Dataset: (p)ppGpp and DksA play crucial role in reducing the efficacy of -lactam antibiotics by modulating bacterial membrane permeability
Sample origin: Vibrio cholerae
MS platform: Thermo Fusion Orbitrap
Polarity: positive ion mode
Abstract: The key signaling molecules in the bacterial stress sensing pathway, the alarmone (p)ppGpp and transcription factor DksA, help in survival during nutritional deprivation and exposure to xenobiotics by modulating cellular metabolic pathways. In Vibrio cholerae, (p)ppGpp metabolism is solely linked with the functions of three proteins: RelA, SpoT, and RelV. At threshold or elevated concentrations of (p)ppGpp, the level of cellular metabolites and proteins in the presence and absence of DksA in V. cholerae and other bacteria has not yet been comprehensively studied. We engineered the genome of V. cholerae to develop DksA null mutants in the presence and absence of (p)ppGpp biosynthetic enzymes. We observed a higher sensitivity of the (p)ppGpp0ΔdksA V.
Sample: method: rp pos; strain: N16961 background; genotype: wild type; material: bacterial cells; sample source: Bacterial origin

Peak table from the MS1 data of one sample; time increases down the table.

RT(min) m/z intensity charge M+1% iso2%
3.20 265.0853 1.2e4 - - -
3.20 213.1486 1.1e4 - - -
3.20 173.0803 9.2e3 - - -
3.20 111.0554 7.8e3 - - -
3.20 201.1122 7.4e3 - - -
3.20 242.2196 6.7e3 - - -
3.20 237.1846 6.3e3 - - -
3.20 163.0754 5.6e3 - - -
3.23 141.0910 2.0e4 - - -
3.23 362.1387 1.2e4 - - -
3.23 90.0632 7.8e3 - - -
3.23 127.0503 7.5e3 - - -
3.23 241.1799 6.7e3 - - -
3.23 161.1325 6.0e3 - - -
3.23 91.0543 5.5e3 - - -
3.23 180.1019 5.1e3 - - -
3.26 199.2056 2.0e4 - - -
3.26 291.1187 1.1e4 - - -
3.26 164.1362 6.5e3 - - -
3.26 191.1794 5.5e3 - - -
3.26 150.0059 5.0e3 - - -
3.29 129.0546 2.8e4 - - -
3.29 159.1380 1.7e4 - - -
3.29 225.0430 9.9e3 - - -
3.29 86.1047 8.3e3 - - -
3.29 187.1693 7.7e3 - - -
3.29 430.0884 6.9e3 - - -
3.29 203.1278 6.7e3 - - -
3.29 267.2319 6.3e3 - - -
3.32 284.0990 4.9e4 1 15 -
3.32 161.9696 1.5e4 - - -
3.32 193.1218 9.4e3 - - -
3.32 159.0652 8.6e3 - - -
3.32 239.1490 8.1e3 - - -
3.32 273.2061 6.8e3 - - -
3.32 307.1123 6.8e3 - - -
3.32 175.9606 6.5e3 - - -
3.32 241.2526 6.0e3 - - -
3.35 169.0472 3.7e4 - - -
3.35 227.9383 2.2e4 - - -
3.35 250.2013 7.3e3 - - -
3.35 286.2822 6.8e3 - - -
3.35 236.2090 6.1e3 - - -
3.35 221.9821 5.9e3 - - -
3.38 146.9740 1.0e4 - - -
3.38 255.1721 9.4e3 - - -
3.38 192.9794 7.7e3 - - -
3.38 272.2301 6.8e3 - - -
3.38 166.9556 5.5e3 - - -
3.38 112.0758 5.4e3 - - -
3.40 133.1013 2.2e4 - - -
3.40 111.0234 2.2e4 - - -
3.40 226.0976 5.7e3 - - -
3.40 95.0492 5.6e3 - - -
3.43 248.9674 8.6e3 - - -
3.43 173.0806 8.3e3 - - -
3.43 223.0965 7.0e3 - - -
3.43 207.2107 6.5e3 - - -
3.46 215.1390 3.1e4 - - -
3.46 178.9638 3.1e4 - - -
3.46 276.1554 2.6e4 - - -
3.46 141.0910 2.5e4 - - -
3.46 455.4072 7.8e3 - - -
3.46 259.1653 7.1e3 - - -
3.46 182.9852 6.4e3 - - -
3.46 241.2049 6.1e3 - - -
3.46 252.1887 6.1e3 - - -
3.46 161.1172 6.0e3 - - -
3.46 175.0965 5.7e3 - - -
3.49 253.2164 1.2e4 - - -
3.49 333.1770 9.4e3 - - -
3.49 227.1642 8.4e3 - - -
3.49 145.0860 7.2e3 - - -
3.49 197.1172 7.1e3 - - -
3.52 346.1610 1.3e4 - - -
3.52 139.1392 6.7e3 - - -
3.52 175.0358 6.1e3 - - -
3.52 188.0918 5.4e3 - - -
3.55 334.1610 1.7e4 - - -
3.55 245.9489 7.9e3 - - -
3.55 172.1413 6.0e3 - - -
3.58 290.0861 3.1e4 - - -
3.58 230.6294 1.8e4 - - -
3.58 256.0791 1.4e4 - - -
3.58 190.0710 1.3e4 - - -
3.58 165.1638 7.3e3 - - -
3.58 130.1308 6.6e3 - - -
3.58 133.9595 6.2e3 - - -
3.61 187.0965 8.5e3 - - -
3.61 237.1839 7.1e3 - - -
3.61 332.2796 7.0e3 - - -
3.61 226.1590 6.2e3 - - -
3.61 187.0080 5.9e3 - - -
3.61 191.1794 5.3e3 - - -
3.64 280.0967 6.8e3 - - -
3.64 140.9401 6.7e3 - - -
3.64 276.1079 5.6e3 - - -
3.67 72.0446 1.7e4 - - -
3.67 149.1325 1.2e4 - - -
3.67 203.1067 8.6e3 - - -
3.67 226.0974 6.1e3 - - -
3.67 112.0758 5.7e3 - - -
3.70 177.9923 1.9e4 - - -
3.70 380.1123 1.2e4 - - -
3.70 392.2879 6.8e3 - - -
3.70 194.1468 6.7e3 - - -
3.73 165.1386 8.2e3 - - -
3.73 102.1278 6.4e3 - - -
3.73 468.1021 5.1e3 - - -
3.76 680.1101 1.7e4 - - -
3.76 193.1223 8.6e3 - - -
3.76 211.1329 6.7e3 - - -
3.76 151.9746 6.3e3 - - -
3.76 142.0863 5.8e3 - - -
3.76 158.1256 5.1e3 - - -
3.79 300.0843 2.1e4 - - -
3.79 323.0987 1.6e4 - - -
3.79 118.0500 1.4e4 - - -
3.79 218.1832 6.7e3 - - -
3.82 346.0548 1.4e4 - - -
3.82 374.1030 9.6e3 - - -
3.82 148.0605 6.6e3 - - -
3.82 145.0860 6.6e3 - - -
3.82 255.1955 6.6e3 - - -
3.82 208.1777 6.1e3 - - -
3.82 122.9740 5.4e3 - - -
3.85 314.0912 1.6e4 - - -
3.85 153.0545 8.4e3 - - -
3.88 285.0961 5.4e4 - - -
3.88 162.9914 4.6e4 - - -
3.88 131.0704 1.6e4 - - -
3.88 174.1278 7.2e3 - - -
3.88 189.1122 7.2e3 - - -
3.88 133.9661 6.8e3 - - -
3.88 145.9545 5.8e3 - - -
3.91 243.2320 7.0e3 - - -
3.91 139.0387 6.7e3 - - -
3.91 150.0584 6.5e3 - - -
3.91 175.0965 5.8e3 - - -
3.94 526.6409 1.9e4 - - -
3.94 147.0139 1.7e4 - - -
3.94 222.1125 8.6e3 - - -
3.97 290.1711 2.2e4 - - -
4.00 387.1221 4.0e4 - - -
4.00 180.1020 1.5e4 - - -
4.00 241.9540 1.1e4 - - -
4.00 203.1795 1.1e4 - - -
4.00 140.9400 6.1e3 - - -
4.00 225.0430 5.5e3 - - -
4.03 268.1041 3.6e4 - - -
4.03 316.1332 8.4e3 - - -
4.03 241.1799 6.3e3 - - -
4.03 179.1067 6.2e3 - - -
4.05 276.1190 3.2e4 - - -
4.05 141.0910 2.3e4 - - -
4.05 332.2796 5.8e3 - - -
4.08 173.0784 3.1e4 - - -
4.08 469.1063 2.5e4 - - -
4.08 151.0965 2.1e4 - - -
4.08 198.0373 1.8e4 - - -
4.08 209.1900 1.2e4 - - -
4.08 129.0546 1.2e4 - - -
4.08 328.1505 1.1e4 - - -
4.08 163.1481 8.5e3 - - -
4.08 307.1123 8.4e3 - - -
4.08 138.0550 6.2e3 - - -
4.08 207.2107 6.0e3 - - -
4.08 442.3013 5.9e3 - - -
4.11 334.1610 3.3e4 - - -
4.11 372.1056 3.1e4 - - -
4.11 181.0711 1.2e4 - - -
4.11 176.0554 1.0e4 - - -
4.11 282.2792 8.2e3 - - -
4.11 113.0234 6.7e3 - - -
4.11 143.9968 6.1e3 - - -
4.14 664.2312 1.5e4 - - -
4.14 498.1393 8.3e3 - - -
4.14 227.1390 7.8e3 - - -
4.14 468.1017 7.2e3 - - -
4.14 259.1904 7.1e3 - - -
4.14 327.0082 6.2e3 - - -
4.17 502.1104 1.1e4 - - -
4.17 305.2687 8.5e3 - - -
4.17 225.1851 8.2e3 - - -
4.17 208.0029 7.2e3 - - -
4.17 132.9982 6.7e3 - - -
4.17 116.0165 6.0e3 - - -
4.17 272.2302 5.6e3 - - -
4.20 255.1721 9.9e3 - - -
4.20 165.1387 7.3e3 - - -
4.20 243.1955 6.8e3 - - -
4.20 267.2319 6.2e3 - - -
4.23 356.1201 2.3e4 - - -
4.23 486.0633 1.2e4 - - -
4.23 455.4073 7.2e3 - - -
4.26 104.9635 3.9e4 - - -
4.26 227.0639 1.2e4 - - -
4.26 273.1673 7.7e3 - - -
4.26 117.9712 5.4e3 - - -
4.29 141.0910 2.2e4 - - -
4.29 269.0744 7.4e3 - - -
4.29 173.1536 7.3e3 - - -
4.29 189.1122 6.9e3 - - -
4.29 142.0863 6.8e3 - - -
4.32 181.9872 4.6e4 - - -
4.32 173.0288 1.4e4 - - -
4.35 616.6517 4.3e4 2 58 -
4.35 351.0411 2.4e4 - - -
4.35 630.6515 1.9e4 - - -
4.35 208.1332 1.8e4 - - -
4.35 205.0819 8.2e3 - - -
4.35 165.0244 6.6e3 - - -
4.38 624.1339 5.0e4 1 63 -
4.38 609.6576 3.0e4 - - -
4.38 138.0551 2.1e4 - - -
4.38 620.1622 1.9e4 - - -
4.38 363.1400 9.2e3 - - -
4.38 357.0670 6.0e3 - - -
4.38 95.0605 5.6e3 - - -
4.41 314.0638 5.2e4 - - -
4.41 186.0762 4.1e4 - - -
4.41 360.0603 3.8e4 - - -
4.41 215.1390 3.4e4 - - -
4.41 494.1441 1.7e4 - - -
4.41 192.1383 1.1e4 - - -
4.47 404.1267 1.4e4 - - -
4.47 344.1454 1.1e4 - - -
4.47 237.1840 8.0e3 - - -
4.50 208.1777 6.7e3 - - -
4.53 144.0656 4.7e4 - - -
4.53 212.0530 4.3e4 - - -
4.53 127.0503 3.2e4 - - -
4.53 100.0758 1.9e4 - - -
4.53 190.0710 1.6e4 - - -
4.53 91.0391 7.0e3 - - -
4.53 131.1067 5.6e3 - - -
4.56 238.0789 9.5e3 - - -
4.56 88.9685 7.7e3 - - -
4.56 256.0792 7.3e3 - - -
4.59 525.1828 4.1e4 - - -
4.59 188.0682 4.1e4 - - -
4.59 332.1817 3.3e4 - - -
4.59 403.2301 2.7e4 - - -
4.59 161.9814 2.5e4 - - -
4.59 141.0910 2.1e4 - - -
4.62 385.6952 1.2e4 - - -
4.62 194.1468 7.0e3 - - -
4.62 139.1392 6.4e3 - - -
4.62 218.1832 6.3e3 - - -
4.64 318.2024 2.7e4 - - -
4.64 129.0546 1.2e4 - - -
4.64 85.0285 8.6e3 - - -
4.64 280.0968 6.9e3 - - -
4.67 163.1481 8.7e3 - - -
4.67 255.2683 8.2e3 - - -
4.67 250.2013 7.3e3 - - -
4.67 248.9674 6.3e3 - - -
4.67 100.0839 6.0e3 - - -
4.70 121.0077 4.7e4 - - -
4.70 139.0182 2.6e4 - - -
4.70 293.1748 1.7e4 - - -
4.70 177.0070 1.1e4 - - -
4.70 393.0833 1.1e4 - - -
4.70 255.1955 9.0e3 - - -
4.70 193.1223 7.8e3 - - -
4.70 185.0808 6.7e3 - - -
4.70 241.1798 6.7e3 - - -
4.70 239.1490 6.3e3 - - -
4.73 104.0707 8.2e3 - - -
4.73 172.1413 5.6e3 - - -
4.76 348.1766 2.1e4 - - -
4.79 349.1976 2.2e4 - - -
4.79 348.1595 1.6e4 - - -
4.79 362.1383 1.4e4 - - -
4.79 143.9968 7.9e3 - - -
4.79 280.9936 7.0e3 - - -
4.79 112.0758 6.3e3 - - -
4.79 394.3470 6.1e3 - - -
4.79 332.2796 5.8e3 - - -
4.82 237.0793 4.7e4 - - -
4.82 400.1465 1.6e4 - - -
4.82 111.0442 1.6e4 - - -
4.82 141.0659 9.7e3 - - -
4.82 158.0812 9.4e3 - - -
4.82 80.9480 8.9e3 - - -
4.82 392.2878 7.8e3 - - -
4.82 313.2737 7.0e3 - - -
4.85 271.0327 3.9e4 - - -
4.85 474.1178 3.0e4 - - -
4.85 259.1904 7.2e3 - - -
4.85 537.0993 7.1e3 - - -
4.88 195.1228 3.1e4 - - -
4.88 398.1309 2.2e4 - - -
4.88 140.9525 8.2e3 - - -
4.88 374.1027 6.2e3 - - -
4.88 225.1486 5.9e3 - - -
4.91 217.1047 4.2e4 - - -
4.91 278.1348 1.7e4 - - -
4.91 286.1763 1.6e4 - - -
4.91 275.1239 1.4e4 - - -
4.91 137.0598 1.3e4 - - -
4.91 304.1869 1.2e4 - - -
4.91 195.1380 1.1e4 - - -
4.91 141.0547 9.7e3 - - -
4.91 297.1058 9.0e3 - - -
4.91 193.1207 6.4e3 - - -
4.91 115.0867 5.3e3 - - -
4.94 123.0442 4.3e4 - - -
4.94 155.0703 1.4e4 - - -
4.94 290.1349 1.2e4 - - -
4.94 95.0493 8.8e3 - - -
4.94 125.1325 7.2e3 - - -
4.94 267.1955 6.1e3 - - -
4.97 372.1057 2.3e4 - - -
4.97 390.0969 1.7e4 - - -
4.97 183.1015 1.6e4 - - -
4.97 295.0903 1.6e4 - - -
4.97 273.1083 1.3e4 - - -
4.97 145.0859 7.4e3 - - -
4.97 195.0997 5.2e3 - - -
5.00 168.0080 1.2e4 - - -
5.00 305.2687 8.0e3 - - -
5.00 164.1363 7.1e3 - - -
5.00 95.0605 5.4e3 - - -
5.03 318.1661 2.9e4 - - -
5.03 141.0910 2.3e4 - - -
5.03 243.1955 8.7e3 - - -
5.03 280.9936 8.5e3 - - -
5.03 257.2111 7.2e3 - - -
5.03 111.0554 6.5e3 - - -
5.03 88.9911 6.4e3 - - -
5.03 307.1123 6.0e3 - - -
5.06 185.0421 1.5e4 - - -
5.09 300.1918 2.5e4 - - -
5.09 332.1817 1.9e4 - - -
5.09 164.9772 1.1e4 - - -
5.09 128.1152 6.1e3 - - -
5.09 251.2005 5.6e3 - - -
5.12 146.9740 7.2e3 - - -
5.15 370.1222 9.3e3 - - -
5.15 442.3011 6.4e3 - - -
5.18 387.1181 5.0e4 - - -
5.18 197.1173 6.4e3 - - -
5.18 211.1329 6.4e3 - - -
5.18 356.0695 6.1e3 - - -
5.21 315.1551 1.3e4 - - -
5.21 203.0162 9.2e3 - - -
5.21 227.1642 8.4e3 - - -
5.21 237.1851 7.0e3 - - -
5.21 280.0967 7.0e3 - - -
5.21 142.0863 6.3e3 - - -
5.24 86.0602 1.5e4 - - -
5.24 163.0605 1.4e4 - - -
5.24 183.1013 1.2e4 - - -
5.24 129.0546 1.1e4 - - -
5.24 100.0839 8.1e3 - - -
5.24 208.1777 6.7e3 - - -
5.30 221.1698 4.1e4 - - -
5.33 339.2391 2.3e4 - - -
5.33 169.0472 2.2e4 - - -
5.33 398.1308 2.1e4 - - -
5.33 345.0429 1.5e4 - - -
5.33 218.1832 9.1e3 - - -
5.33 316.1333 6.8e3 - - -
5.33 113.0190 6.6e3 - - -
5.33 215.2006 6.2e3 - - -
5.36 153.0523 1.5e4 - - -
5.36 340.0876 9.6e3 - - -
5.36 223.1329 8.6e3 - - -
5.36 159.1128 7.3e3 - - -
5.36 226.0975 6.0e3 - - -
5.39 165.0910 1.9e4 - - -
5.42 332.2181 1.3e4 - - -
5.42 185.0804 9.8e3 - - -
5.42 128.1152 5.6e3 - - -
5.44 549.0781 1.8e4 - - -
5.44 88.9686 8.2e3 - - -
5.44 125.0710 5.3e3 - - -
5.44 181.0496 5.2e3 - - -
5.47 296.1354 4.4e4 - - -
5.47 181.0837 9.9e3 - - -
5.47 120.0198 9.2e3 - - -
5.47 172.1413 6.2e3 - - -
5.47 158.1257 6.2e3 - - -
5.50 728.2272 2.6e4 - - -
5.50 294.1449 2.1e4 - - -
5.50 375.0952 7.4e3 - - -
5.50 167.0699 6.6e3 - - -
5.50 265.2163 5.5e3 - - -
5.53 231.1703 5.3e4 - - -
5.53 239.1490 4.9e4 - - -
5.53 318.1660 4.2e4 - - -
5.53 141.0909 2.3e4 - - -
5.53 129.0659 9.1e3 - - -
5.53 151.9746 8.2e3 - - -
5.53 521.1360 7.6e3 - - -
5.53 223.0964 6.7e3 - - -
5.53 479.1434 6.7e3 - - -
5.53 119.0703 4.6e3 - - -
5.56 517.2618 1.3e4 - - -
